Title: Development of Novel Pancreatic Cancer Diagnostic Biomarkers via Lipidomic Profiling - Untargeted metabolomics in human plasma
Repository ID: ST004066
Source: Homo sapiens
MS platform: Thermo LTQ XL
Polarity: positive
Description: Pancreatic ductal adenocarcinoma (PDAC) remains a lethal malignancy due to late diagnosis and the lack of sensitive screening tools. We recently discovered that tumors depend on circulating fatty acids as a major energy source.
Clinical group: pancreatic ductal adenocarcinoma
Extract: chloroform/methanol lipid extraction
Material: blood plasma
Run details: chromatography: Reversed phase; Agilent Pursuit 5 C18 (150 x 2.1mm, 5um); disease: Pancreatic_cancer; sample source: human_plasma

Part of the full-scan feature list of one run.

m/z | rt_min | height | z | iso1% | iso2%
121.121 | 0.22 | 4.0e7 | - | - | -
103.111 | 0.22 | 1.9e7 | - | - | -
199.168 | 0.22 | 3.9e5 | - | - | -
177.006 | 0.22 | 3.1e5 | - | - | -
121.121 | 0.38 | 3.9e7 | - | - | -
171.098 | 0.46 | 3.4e5 | - | - | -
152.946 | 0.59 | 3.0e5 | - | - | -
171.098 | 0.60 | 3.5e5 | - | - | -
171.098 | 0.72 | 3.1e5 | - | - | -
191.022 | 0.79 | 4.1e5 | - | - | -
152.946 | 0.87 | 3.0e5 | - | - | -
199.168 | 1.01 | 4.6e5 | - | - | -
185.116 | 1.01 | 4.4e5 | - | - | -
121.121 | 1.04 | 4.0e7 | - | - | -
103.111 | 1.04 | 1.9e7 | - | - | -
138.906 | 1.08 | 1.0e6 | - | - | -
80.947 | 1.11 | 2.0e6 | - | - | -
116.070 | 1.11 | 1.6e6 | - | - | -
96.921 | 1.11 | 1.0e6 | - | - | -
515.419 | 1.13 | 3.8e6 | - | - | -
258.213 | 1.14 | 1.5e7 | 2 | 36 | -
279.218 | 1.14 | 2.5e6 | - | - | -
203.052 | 1.15 | 7.4e6 | - | - | -
281.171 | 1.15 | 2.7e6 | - | - | -
216.922 | 1.15 | 1.3e6 | - | - | -
83.046 | 1.16 | 8.8e6 | - | - | -
90.976 | 1.17 | 4.2e6 | - | - | -
219.025 | 1.18 | 3.2e6 | - | - | -
118.086 | 1.18 | 2.5e6 | - | - | -
115.036 | 1.18 | 1.3e6 | - | - | -
158.963 | 1.19 | 3.3e6 | - | - | -
226.950 | 1.19 | 2.9e6 | - | - | -
106.950 | 1.19 | 1.4e6 | - | - | -
140.068 | 1.19 | 1.1e6 | - | - | -
242.924 | 1.20 | 1.7e6 | - | - | -
135.002 | 1.22 | 1.5e6 | - | - | -
132.101 | 1.29 | 6.8e6 | - | - | -
166.085 | 1.29 | 2.3e6 | - | - | -
157.083 | 1.29 | 2.0e6 | - | - | -
205.096 | 1.29 | 8.2e5 | - | - | -
245.134 | 1.34 | 2.0e6 | - | - | -
245.114 | 1.36 | 9.1e5 | - | - | -
169.119 | 1.38 | 7.8e5 | - | - | -
145.016 | 1.43 | 1.3e6 | - | - | -
135.101 | 1.43 | 8.1e5 | - | - | -
229.140 | 1.47 | 6.5e6 | - | - | -
207.158 | 1.47 | 5.7e6 | - | - | -
224.184 | 1.47 | 2.1e6 | - | - | -
163.132 | 1.47 | 8.7e5 | - | - | -
359.202 | 1.51 | 2.1e6 | - | - | -
391.228 | 1.51 | 1.7e6 | - | - | -
281.171 | 1.59 | 6.9e5 | - | - | -
259.120 | 1.60 | 1.6e6 | - | - | -
405.244 | 1.63 | 1.4e6 | - | - | -
373.218 | 1.63 | 1.2e6 | - | - | -
241.153 | 1.63 | 9.5e5 | - | - | -
376.257 | 1.71 | 3.7e7 | 1 | 23 | 2
393.284 | 1.71 | 2.5e7 | 1 | 23 | -
398.239 | 1.71 | 8.8e6 | 1 | 22 | -
61.064 | 1.74 | 1.1e7 | - | - | -
79.075 | 1.74 | 4.9e6 | - | - | -
421.315 | 1.75 | 7.3e5 | - | - | -
419.259 | 1.82 | 7.7e5 | - | - | -
317.171 | 1.99 | 4.2e5 | - | - | -
157.083 | 2.01 | 7.4e5 | - | - | -
195.035 | 2.04 | 5.1e5 | - | - | -
260.192 | 2.05 | 6.0e5 | - | - | -
189.096 | 2.05 | 4.1e5 | - | - | -
121.122 | 2.09 | 4.3e7 | 1 | 8 | -
103.111 | 2.09 | 2.0e7 | 1 | 7 | -
205.074 | 2.09 | 1.7e6 | - | - | -
135.101 | 2.09 | 1.4e6 | - | - | -
83.046 | 2.09 | 6.7e5 | - | - | -
149.116 | 2.09 | 5.4e5 | - | - | -
316.247 | 2.10 | 4.4e5 | - | - | -
231.158 | 2.18 | 3.9e5 | - | - | -
199.168 | 2.23 | 6.1e5 | - | - | -
260.230 | 2.29 | 8.8e5 | - | - | -
260.192 | 2.31 | 5.1e5 | - | - | -
249.181 | 2.37 | 5.0e5 | - | - | -
244.226 | 2.38 | 4.7e5 | - | - | -
191.178 | 2.38 | 4.0e5 | - | - | -
219.194 | 2.52 | 7.7e5 | - | - | -
241.176 | 2.52 | 5.2e5 | - | - | -
121.121 | 2.53 | 3.4e7 | - | - | -
245.173 | 2.53 | 5.4e5 | - | - | -
301.215 | 2.56 | 8.2e5 | - | - | -
325.214 | 2.65 | 1.1e6 | - | - | -
274.273 | 2.72 | 7.3e5 | - | - | -
341.207 | 2.76 | 8.0e5 | - | - | -
301.215 | 2.77 | 1.7e6 | - | - | -
365.207 | 2.78 | 1.1e6 | - | - | -
313.142 | 2.85 | 1.4e6 | - | - | -
281.171 | 2.86 | 6.6e6 | - | - | -
276.215 | 2.86 | 2.0e6 | - | - | -
259.189 | 2.88 | 1.9e7 | 1 | 16 | -
288.288 | 2.89 | 3.0e6 | - | - | -
185.116 | 2.89 | 1.5e6 | - | - | -
279.158 | 2.94 | 8.0e6 | 1 | 17 | -
301.140 | 2.94 | 5.1e6 | - | - | -
